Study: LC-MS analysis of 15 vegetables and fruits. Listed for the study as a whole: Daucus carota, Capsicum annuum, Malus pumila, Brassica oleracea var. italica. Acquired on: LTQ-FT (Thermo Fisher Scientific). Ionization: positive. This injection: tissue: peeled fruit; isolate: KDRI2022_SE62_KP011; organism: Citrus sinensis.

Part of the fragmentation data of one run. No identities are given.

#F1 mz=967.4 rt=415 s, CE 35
[967.3,100]

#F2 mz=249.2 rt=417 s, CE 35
[231.0,13]; [221.1,4]; [208.0,3]; [207.1,4]; [203.1,5]; [193.0,3]; [175.0,9]; [172.9,100]; [132.9,3]; [116.8,12]; [114.9,33]; [100.9,6]

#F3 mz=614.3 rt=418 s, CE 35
[600.1,48]; [597.1,68]; [595.8,24]; [589.4,100]; [573.3,86]; [572.5,27]; [569.4,29]; [568.7,32]; [567.4,23]; [564.0,43]; [555.3,64]; [509.7,24]; [283.2,80]; [280.0,22]

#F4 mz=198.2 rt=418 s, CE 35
[180.1,36]; [128.0,31]; [121.0,37]; [113.9,23]; [111.0,24]; [107.0,41]; [99.9,26]; [97.0,70]; [94.9,41]; [92.9,46]; [85.9,26]; [82.8,100]; [80.8,57]; [68.8,38]

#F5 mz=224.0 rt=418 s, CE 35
[210.1,5]; [208.0,13]; [207.1,17]; [206.0,13]; [200.9,6]; [196.0,3]; [188.0,3]; [182.9,100]; [179.9,4]; [178.1,8]; [164.1,3]

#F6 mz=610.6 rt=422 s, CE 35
[594.3,69]; [593.7,7]; [592.9,33]; [588.7,6]; [580.5,100]; [574.7,61]; [568.8,6]; [536.1,14]; [529.6,20]; [501.8,15]; [355.1,71]; [268.2,7]; [266.9,34]; [227.0,30]

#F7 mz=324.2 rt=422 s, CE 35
[307.1,6]; [289.0,5]; [269.2,100]; [268.1,41]; [213.1,2]; [212.0,2]

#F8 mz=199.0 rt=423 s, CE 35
[180.9,83]; [163.0,29]; [158.0,73]; [120.9,54]; [114.0,40]; [111.0,51]; [106.9,64]; [100.0,61]; [97.0,96]; [94.9,49]; [93.0,42]; [83.0,100]; [80.9,54]; [68.9,55]

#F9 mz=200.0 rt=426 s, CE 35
[182.0,3]; [158.8,100]

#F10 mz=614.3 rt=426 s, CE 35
[606.1,40]; [597.5,71]; [596.1,37]; [572.9,19]; [567.5,34]; [555.1,18]; [491.0,20]; [487.7,21]; [470.8,18]; [454.6,19]; [371.0,24]; [333.5,17]; [307.4,100]; [282.9,17]

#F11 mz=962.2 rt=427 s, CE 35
[777.6,100]

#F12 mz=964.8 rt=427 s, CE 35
[928.9,34]; [920.9,60]; [897.5,100]

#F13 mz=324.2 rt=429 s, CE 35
[268.1,100]; [212.0,3]

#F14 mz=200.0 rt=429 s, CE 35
[182.1,3]; [176.6,2]; [158.8,100]

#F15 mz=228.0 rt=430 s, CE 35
[210.0,4]; [186.8,100]

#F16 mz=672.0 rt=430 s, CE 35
[653.9,54]; [630.6,74]; [625.8,40]; [610.7,29]; [455.3,63]; [357.3,100]; [329.1,34]; [240.3,94]

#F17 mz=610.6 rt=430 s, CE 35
[594.5,55]; [593.7,58]; [590.4,4]; [568.9,5]; [564.9,6]; [551.0,9]; [529.8,9]; [521.3,20]; [519.1,16]; [371.8,19]; [355.0,100]; [309.4,13]; [267.2,40]; [221.2,12]

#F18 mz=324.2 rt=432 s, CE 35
[268.1,100]; [212.1,4]

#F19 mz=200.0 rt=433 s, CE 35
[182.0,3]; [158.8,100]

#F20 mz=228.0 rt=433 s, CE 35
[209.9,4]; [186.8,100]

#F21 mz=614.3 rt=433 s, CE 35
[605.8,27]; [605.1,35]; [597.3,100]; [582.4,24]; [573.0,35]; [570.7,39]; [533.4,99]; [398.9,46]; [357.1,48]; [355.1,20]; [353.0,18]; [327.1,44]; [223.2,18]; [221.0,29]

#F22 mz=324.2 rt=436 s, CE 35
[268.1,100]; [212.1,3]

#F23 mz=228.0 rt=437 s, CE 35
[210.0,4]; [186.9,100]

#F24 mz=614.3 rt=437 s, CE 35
[605.7,47]; [597.3,65]; [590.8,32]; [586.9,23]; [584.4,100]; [578.0,45]; [568.3,21]; [472.7,20]; [338.2,39]; [309.7,29]; [307.4,71]; [306.6,34]; [219.9,18]; [175.1,39]

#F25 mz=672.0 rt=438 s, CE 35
[654.7,100]; [636.0,29]; [612.3,29]; [593.1,71]; [583.9,78]; [366.9,92]

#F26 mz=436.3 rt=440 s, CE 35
[391.0,100]; [166.8,2]; [149.0,3]

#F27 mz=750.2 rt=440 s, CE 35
[750.4,70]; [744.9,100]; [706.8,83]; [651.3,28]

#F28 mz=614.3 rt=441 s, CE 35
[614.7,26]; [605.6,44]; [597.1,41]; [584.7,24]; [575.7,100]; [567.9,18]; [552.9,26]; [534.7,22]; [460.4,24]; [371.1,37]; [309.3,22]; [307.3,21]; [287.1,15]; [177.2,14]

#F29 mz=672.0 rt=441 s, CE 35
[668.8,39]; [662.9,36]; [630.4,29]; [627.4,67]; [576.8,35]; [573.1,17]; [567.4,100]; [519.3,32]; [469.2,55]; [463.4,20]; [401.9,10]; [281.0,23]

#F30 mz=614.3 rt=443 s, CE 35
[604.9,48]; [597.3,39]; [586.4,12]; [569.9,12]; [567.5,11]; [550.2,16]; [478.8,24]; [451.9,51]; [425.1,15]; [352.7,14]; [309.3,30]; [307.3,100]; [284.4,37]; [237.3,14]
